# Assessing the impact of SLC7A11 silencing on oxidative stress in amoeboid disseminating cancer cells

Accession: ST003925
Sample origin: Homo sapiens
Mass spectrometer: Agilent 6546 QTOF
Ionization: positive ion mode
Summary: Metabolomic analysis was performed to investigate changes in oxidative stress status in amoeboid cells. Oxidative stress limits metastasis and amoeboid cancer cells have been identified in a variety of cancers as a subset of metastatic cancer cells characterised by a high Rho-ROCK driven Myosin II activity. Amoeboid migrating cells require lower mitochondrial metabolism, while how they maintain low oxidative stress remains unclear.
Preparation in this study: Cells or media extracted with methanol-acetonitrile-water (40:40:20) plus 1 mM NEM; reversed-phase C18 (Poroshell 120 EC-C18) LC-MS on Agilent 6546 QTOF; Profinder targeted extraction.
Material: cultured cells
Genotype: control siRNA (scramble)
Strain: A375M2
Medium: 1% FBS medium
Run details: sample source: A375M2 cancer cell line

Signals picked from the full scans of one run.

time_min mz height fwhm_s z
4.42 343.959 4.0e4 10 1
4.43 130.049 6.4e4 10 1
4.43 152.032 2.5e4 7 -
4.47 223.068 3.8e4 13 1
4.48 155.081 1.9e5 19 1
4.48 126.055 1.0e5 20 1
4.48 171.112 5.1e4 43 1
4.48 113.071 2.9e4 18 -
4.53 300.166 8.4e4 39 1
5.00 158.960 8.8e4 182 -
5.12 344.058 7.4e4 42 -
5.22 185.091 3.1e4 32 1
5.37 204.122 9.2e4 11 1
5.45 110.975 2.6e4 12 -
5.47 330.928 4.5e4 12 1
5.47 154.965 2.3e4 12 1
5.65 428.828 3.3e4 217 -
5.80 147.043 3.4e4 34 -
5.82 119.049 6.8e4 39 -
5.87 123.044 1.3e5 35 -
5.87 196.907 1.3e5 225 -
5.88 136.075 2.2e5 37 -
5.88 182.080 5.2e4 35 1
5.90 165.054 6.2e4 39 1
6.10 198.940 3.3e4 131 -
6.18 271.212 2.7e4 10 1
6.23 155.081 7.9e4 11 1
6.33 390.881 6.6e4 220 -
6.55 176.971 6.9e4 158 -
6.68 123.055 5.9e4 7 1
6.68 171.112 4.6e4 9 1
6.68 664.114 3.7e4 6 1
6.68 136.061 3.6e4 8 1
6.70 396.259 3.5e4 6 1
6.77 152.070 1.3e5 4 1
6.77 170.081 4.8e4 4 -
6.77 134.060 4.0e4 4 -
6.78 185.091 3.1e4 8 1
6.80 272.123 1.1e5 13 1
6.80 226.118 5.4e4 12 1
6.82 209.091 1.5e5 14 1
6.82 255.097 1.2e5 14 1
6.82 130.049 5.4e4 18 1
6.82 156.065 2.5e4 12 -
6.85 202.179 2.8e4 8 1
6.87 300.166 8.9e4 6 1
6.88 283.212 5.4e4 5 1
6.92 136.061 8.3e4 8 1
6.92 268.103 3.9e4 8 -
6.93 344.058 1.4e5 5 1
6.93 241.154 2.4e4 10 1
6.95 281.124 4.7e5 8 1
6.95 235.118 2.2e5 8 1
6.95 109.063 4.0e4 6 -
6.95 110.071 3.0e4 8 1
6.97 136.075 4.1e5 5 1
6.97 123.044 2.4e5 5 1
6.97 165.054 1.2e5 5 1
6.97 119.049 1.1e5 5 1
6.97 182.081 7.3e4 5 1
6.97 147.044 5.7e4 5 1
6.97 121.064 3.4e4 5 1
6.97 327.079 2.6e4 5 -
7.03 412.861 3.3e4 227 -
7.05 294.105 2.2e5 6 1
7.05 132.101 1.5e5 11 1
7.05 346.012 6.3e4 8 1
7.07 154.083 2.3e4 6 -
7.10 524.190 4.2e4 7 1
7.12 281.123 2.4e5 5 1
7.12 235.118 1.3e5 5 1
7.13 211.107 6.3e4 9 1
7.13 257.112 4.2e4 9 1
7.13 279.094 3.8e4 8 1
7.17 295.139 3.0e4 8 1
7.18 218.138 5.2e4 10 -
7.18 204.039 4.6e4 5 1
7.20 165.030 5.8e4 6 1
7.20 109.004 3.1e4 6 -
7.23 245.112 5.8e4 9 1
7.25 199.107 1.5e5 14 1
7.25 267.094 7.2e4 8 1
7.25 100.075 3.1e4 15 1
7.27 181.096 7.1e4 15 1
7.28 184.042 7.3e4 7 1
7.28 269.056 6.4e4 7 -
7.30 195.112 1.5e6 14 1
7.30 263.099 1.4e6 6 1
7.30 241.117 4.2e5 8 1
7.30 209.091 1.2e5 7 1
7.30 255.097 7.9e4 7 1
7.30 273.107 6.4e4 6 -
7.30 295.089 5.3e4 6 1
7.30 503.209 5.2e4 5 1
7.30 247.084 3.1e4 9 1
7.30 230.057 3.0e4 10 -
7.32 130.049 2.6e4 7 -
7.40 165.030 6.8e4 7 1
7.40 218.138 6.4e4 5 1
7.42 204.039 1.3e5 7 1
7.42 182.057 4.4e4 6 1
7.42 109.004 3.3e4 6 -
7.42 235.084 3.1e4 9 1
7.45 230.047 4.5e5 7 1
7.45 247.074 3.4e5 7 1
7.45 201.068 2.5e5 7 1
7.45 126.054 1.7e5 22 1
7.45 158.026 1.5e5 8 1
7.45 202.052 6.7e4 8 1
7.45 128.070 3.5e4 7 1
7.45 503.210 2.8e4 5 1
7.45 460.984 2.4e4 7 1
7.47 212.037 8.1e4 7 1
7.47 273.107 6.2e4 7 1
7.47 113.005 6.1e4 8 1
7.48 227.102 1.0e5 7 1
7.48 295.089 7.2e4 7 1
7.57 235.074 5.3e5 8 1
7.57 257.056 2.3e5 16 1
7.57 396.259 1.8e5 6 1
7.57 218.047 1.4e5 15 1
7.57 110.026 6.5e4 15 1
7.57 190.016 4.2e4 8 1
7.57 197.128 3.4e4 6 1
7.58 122.096 2.3e4 6 1
7.65 116.941 3.0e4 216 -
7.68 236.899 4.4e4 226 -
7.68 408.259 3.1e4 6 1
7.72 214.917 1.7e5 226 -
7.72 118.920 9.0e4 61 -
7.77 102.925 3.4e4 60 -
7.80 396.259 9.0e4 8 1
7.82 264.144 2.3e4 8 1
7.87 195.112 9.5e5 10 1
7.87 241.117 3.2e5 10 1
7.87 263.099 2.5e5 6 1
7.88 120.080 4.4e6 11 1
7.88 103.054 1.2e6 11 1
7.88 107.049 2.4e5 11 1
7.88 166.086 1.9e5 10 1
7.88 105.044 1.7e5 11 1
7.88 119.072 4.9e4 11 -
7.88 105.069 4.5e4 11 -
7.88 102.046 3.5e4 11 -
7.88 118.065 3.4e4 11 -
7.88 121.064 3.4e4 9 1
7.88 149.059 3.3e4 11 1
7.90 121.091 3.0e4 11 -
7.95 217.104 4.9e4 10 1
7.95 379.996 3.5e4 11 -
7.97 120.094 1.8e5 7 -
7.97 131.049 9.9e4 11 1
7.98 220.117 2.8e5 5 1
8.00 242.099 1.7e6 11 1
8.00 202.107 6.9e4 9 1
8.00 434.027 4.7e4 9 1
8.00 184.096 4.5e4 9 1
8.00 264.081 3.7e4 7 1
8.00 462.212 3.4e4 4 -
8.03 258.064 4.1e4 10 1
8.07 211.143 4.0e6 6 1
8.07 124.075 1.3e5 6 1
8.07 169.133 1.3e5 6 1
8.07 138.091 9.0e4 6 1
8.07 183.148 7.3e4 6 1
8.07 155.081 7.0e4 6 1
8.07 112.111 5.7e4 6 -
8.07 209.127 5.1e4 6 1
8.07 453.316 3.2e4 5 1
8.08 461.209 1.5e5 4 1
8.13 903.213 4.6e4 16 1
8.13 203.064 4.3e4 16 -
8.13 485.357 3.1e4 6 1
8.17 471.086 7.1e4 18 -
8.18 458.122 7.9e4 17 -
8.18 457.118 5.1e4 17 -
8.18 888.249 3.4e4 16 1
8.20 595.189 4.4e4 14 1
8.20 158.034 2.9e4 16 1
8.22 330.110 8.5e4 16 1
8.22 1041.229 3.7e4 16 1
8.23 433.137 1.0e7 16 1
8.23 304.095 1.7e6 15 1
8.23 436.141 1.2e6 16 1
8.23 201.068 8.6e5 16 1
8.23 865.266 6.0e5 14 1
8.23 158.026 3.5e5 16 1
8.23 212.037 1.9e5 15 1
8.23 307.098 1.7e5 16 1
8.23 868.270 1.5e5 14 1
8.23 370.105 1.3e5 16 1
8.23 267.078 1.1e5 16 1
8.23 113.005 9.3e4 15 1
8.23 416.110 8.3e4 16 -
8.23 887.247 8.0e4 16 -
8.23 128.070 7.7e4 15 1
8.23 126.054 7.5e4 19 -
8.23 434.248 6.6e4 13 1
8.23 186.057 3.9e4 16 1
8.23 1297.395 3.4e4 9 1
